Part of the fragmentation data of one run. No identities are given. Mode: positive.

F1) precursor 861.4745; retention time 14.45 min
104.9941 ... 8%,
211.0948 ... 8%,
314.8746 ... 6%,
329.0297 ... 8%,
417.2465 ... 6%,
444.2283 ... 8%,
546.2795 ... 8%,
583.2645 ... 16%,
605.2287 ... 16%,
632.0320 ... 7%,
639.4849 ... 6%,
857.4663 ... 6%,
858.5545 ... 7%,
861.4754 ... 100%

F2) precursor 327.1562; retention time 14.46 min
93.0747 ... 7%,
132.9879 ... 8%,
137.0587 ... 11%,
167.0697 ... 8%,
183.0781 ... 9%,
227.0707 ... 22%,
239.0721 ... 17%,
240.0749 ... 7%,
243.8874 ... 8%,
271.1001 ... 29%,
285.1105 ... 8%,
297.1146 ... 15%,
325.1587 ... 16%,
327.1604 ... 100%

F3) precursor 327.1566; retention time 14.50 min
197.0815 ... 11%,
211.0741 ... 21%,
217.0517 ... 18%,
225.0884 ... 12%,
239.0708 ... 29%,
255.0667 ... 13%,
259.0926 ... 11%,
261.8922 ... 13%,
271.0943 ... 23%,
285.1111 ... 34%,
297.1099 ... 18%,
325.1620 ... 23%,
325.2038 ... 13%,
327.1611 ... 100%

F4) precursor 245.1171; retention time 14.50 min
107.9693 ... 15%,
117.9599 ... 6%,
124.0879 ... 44%,
148.0840 ... 7%,
176.0364 ... 5%,
177.0467 ... 5%,
178.0532 ... 8%,
187.0340 ... 10%,
188.0491 ... 8%,
189.0544 ... 30%,
190.0570 ... 7%,
200.0451 ... 5%,
206.1479 ... 10%,
245.1195 ... 100%

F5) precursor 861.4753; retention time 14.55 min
139.0722 ... 3%,
198.9612 ... 3%,
216.9236 ... 4%,
226.9538 ... 5%,
228.9743 ... 4%,
270.9846 ... 4%,
288.9963 ... 4%,
329.0264 ... 9%,
583.2546 ... 14%,
584.2556 ... 3%,
605.2328 ... 8%,
607.2363 ... 4%,
859.6850 ... 3%,
861.4780 ... 100%

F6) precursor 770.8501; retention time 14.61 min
90.9776 ... 21%,
158.9622 ... 31%,
170.9807 ... 43%,
188.9902 ... 15%,
226.9507 ... 100%,
325.2164 ... 68%,
362.9260 ... 15%,
430.9113 ... 39%,
433.2102 ... 15%,
467.2463 ... 18%,
489.2382 ... 29%,
498.9087 ... 17%,
567.8870 ... 16%,
745.7458 ... 15%

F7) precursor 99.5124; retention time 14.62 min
78.9980 ... 31%,
79.0187 ... 10%,
79.9973 ... 15%,
81.9097 ... 6%,
86.9873 ... 13%,
88.0033 ... 59%,
89.0038 ... 13%,
96.0085 ... 10%,
97.0097 ... 100%,
98.0083 ... 54%

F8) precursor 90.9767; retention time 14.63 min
78.9970 ... 11%,
83.9948 ... 6%,
87.9739 ... 6%,
88.0045 ... 100%,
89.0016 ... 30%

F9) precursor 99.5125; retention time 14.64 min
78.9986 ... 24%,
79.9956 ... 7%,
83.9950 ... 4%,
88.0047 ... 84%,
89.0020 ... 28%,
97.0095 ... 100%,
98.0069 ... 29%

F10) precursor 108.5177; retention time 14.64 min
77.9997 ... 14%,
82.9982 ... 10%,
85.0034 ... 15%,
87.0027 ... 78%,
88.0035 ... 38%,
88.0391 ... 16%,
90.9476 ... 13%,
96.0099 ... 100%,
97.0095 ... 12%,
97.0409 ... 6%,
98.0133 ... 41%,
98.9011 ... 8%,
99.9398 ... 4%,
106.0154 ... 14%

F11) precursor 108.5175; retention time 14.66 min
77.9991 ... 33%,
86.0061 ... 5%,
87.0040 ... 100%,
89.0079 ... 5%,
96.0097 ... 61%,
97.0091 ... 20%,
98.0141 ... 17%,
104.0164 ... 5%,
105.0135 ... 5%,
106.0152 ... 9%

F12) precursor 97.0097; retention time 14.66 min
75.9447 ... 7%,
77.9995 ... 32%,
87.0028 ... 100%,
88.0052 ... 50%,
91.9994 ... 12%,
94.0103 ... 10%,
97.0089 ... 90%

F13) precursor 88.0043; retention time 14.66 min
76.9993 ... 23%,
77.9992 ... 100%,
80.9394 ... 16%,
81.9380 ... 15%,
82.9933 ... 18%,
88.0026 ... 16%

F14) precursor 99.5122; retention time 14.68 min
78.9976 ... 45%,
79.0202 ... 7%,
79.9968 ... 11%,
81.0364 ... 6%,
84.1146 ... 5%,
84.9937 ... 6%,
87.0033 ... 31%,
88.0033 ... 60%,
89.0042 ... 5%,
97.0097 ... 100%,
98.0089 ... 21%

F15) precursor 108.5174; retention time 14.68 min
77.9990 ... 29%,
86.0067 ... 6%,
87.0039 ... 100%,
95.0119 ... 6%,
96.0088 ... 48%,
97.0100 ... 6%,
98.0152 ... 5%,
105.0132 ... 6%

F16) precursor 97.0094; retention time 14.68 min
77.9975 ... 17%,
82.9963 ... 12%,
86.9039 ... 16%,
86.9391 ... 12%,
87.0033 ... 100%,
87.0679 ... 10%,
87.9357 ... 9%,
88.0038 ... 20%,
93.9679 ... 16%

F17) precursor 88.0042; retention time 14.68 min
77.9980 ... 100%,
81.9358 ... 14%,
82.9937 ... 11%,
86.0056 ... 57%

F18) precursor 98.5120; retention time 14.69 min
75.0854 ... 5%,
77.9986 ... 13%,
87.0034 ... 100%,
88.0042 ... 21%,
95.0094 ... 6%,
96.0085 ... 52%,
97.0089 ... 25%

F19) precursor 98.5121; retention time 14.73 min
77.9988 ... 15%,
86.0069 ... 5%,
87.0037 ... 100%,
88.0050 ... 4%,
96.0092 ... 96%,
97.0087 ... 10%

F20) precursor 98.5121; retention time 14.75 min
77.9995 ... 22%,
82.9961 ... 5%,
87.0042 ... 100%,
88.0064 ... 5%,
96.0093 ... 65%,
97.0108 ... 5%

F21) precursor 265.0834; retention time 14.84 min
88.9897 ... 39%,
116.0580 ... 39%,
126.9844 ... 52%,
134.0205 ... 51%,
159.0323 ... 43%,
161.0382 ... 52%,
162.9734 ... 36%,
177.0435 ... 100%,
182.0552 ... 66%,
183.8625 ... 47%,
193.8585 ... 39%,
202.9836 ... 50%,
213.0569 ... 38%,
241.0838 ... 40%

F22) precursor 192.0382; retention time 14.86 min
84.9609 ... 50%,
113.9631 ... 53%,
128.9520 ... 100%,
135.0455 ... 49%,
145.9674 ... 37%,
149.9553 ... 35%,
150.9826 ... 52%,
164.9839 ... 46%,
172.0268 ... 47%,
179.0458 ... 61%,
185.0569 ... 85%,
188.0490 ... 54%,
190.0312 ... 35%,
192.0378 ... 84%

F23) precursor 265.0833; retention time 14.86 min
141.0211 ... 27%,
147.1585 ... 17%,
177.0451 ... 19%,
180.0060 ... 14%,
192.0675 ... 20%,
205.9666 ... 13%,
214.0578 ... 19%,
219.0784 ... 27%,
220.0701 ... 14%,
231.9007 ... 14%,
242.9602 ... 15%,
247.9430 ... 13%,
259.0736 ... 14%,
265.0871 ... 100%

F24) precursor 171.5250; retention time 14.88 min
85.9673 ... 18%,
88.9533 ... 24%,
104.0109 ... 19%,
129.9766 ... 25%,
130.0071 ... 30%,
131.9288 ... 32%,
132.0035 ... 58%,
148.9755 ... 31%,
150.0140 ... 100%,
154.1013 ... 28%,
158.0223 ... 24%,
159.9686 ... 40%,
160.0158 ... 18%,
162.0325 ... 20%

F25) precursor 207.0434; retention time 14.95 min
84.9612 ... 36%,
115.9816 ... 29%,
120.9784 ... 30%,
128.9502 ... 50%,
132.0526 ... 27%,
141.9830 ... 46%,
176.9765 ... 33%,
185.0584 ... 100%,
187.0282 ... 33%,
189.0544 ... 47%,
196.0388 ... 31%,
199.0764 ... 28%,
200.0458 ... 67%,
207.0439 ... 61%

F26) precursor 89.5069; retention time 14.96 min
77.0017 ... 5%,
77.9982 ... 25%,
81.9368 ... 11%,
86.0061 ... 13%,
87.0043 ... 100%

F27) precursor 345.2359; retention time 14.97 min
81.0338 ... 44%,
107.0833 ... 15%,
125.0590 ... 20%,
166.0793 ... 15%,
185.0612 ... 39%,
199.0721 ... 14%,
213.0558 ... 78%,
243.1740 ... 100%,
261.1770 ... 26%,
285.1175 ... 16%,
290.9976 ... 15%,
314.0922 ... 20%,
320.0665 ... 17%,
345.2378 ... 25%

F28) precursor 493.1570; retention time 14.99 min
183.0827 ... 4%,
185.0578 ... 6%,
213.0548 ... 8%,
229.0855 ... 7%,
251.0667 ... 19%,
265.0841 ... 100%,
266.0889 ... 13%,
267.1005 ... 19%,
268.1036 ... 6%,
378.0991 ... 5%,
386.1064 ... 8%,
387.1181 ... 6%

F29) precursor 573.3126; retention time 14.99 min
125.0562 ... 15%,
183.0992 ... 4%,
213.0525 ... 8%,
243.1729 ... 32%,
251.0683 ... 10%,
276.9697 ... 4%,
327.1607 ... 5%,
343.0238 ... 4%,
345.2415 ... 100%,
346.2425 ... 18%,
349.1401 ... 56%,
350.1401 ... 6%,
363.0487 ... 4%

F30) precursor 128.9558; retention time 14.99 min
81.0715 ... 17%,
84.0800 ... 100%,
84.9616 ... 17%,
85.0850 ... 14%,
86.0986 ... 12%,
87.0049 ... 49%,
88.0032 ... 71%,
97.0078 ... 18%,
97.0226 ... 20%,
97.9998 ... 21%,
98.9617 ... 16%,
102.9495 ... 16%,
113.9626 ... 31%,
116.9718 ... 37%

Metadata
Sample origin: Citrus sinensis
Instrument: maXis 4G
Preparation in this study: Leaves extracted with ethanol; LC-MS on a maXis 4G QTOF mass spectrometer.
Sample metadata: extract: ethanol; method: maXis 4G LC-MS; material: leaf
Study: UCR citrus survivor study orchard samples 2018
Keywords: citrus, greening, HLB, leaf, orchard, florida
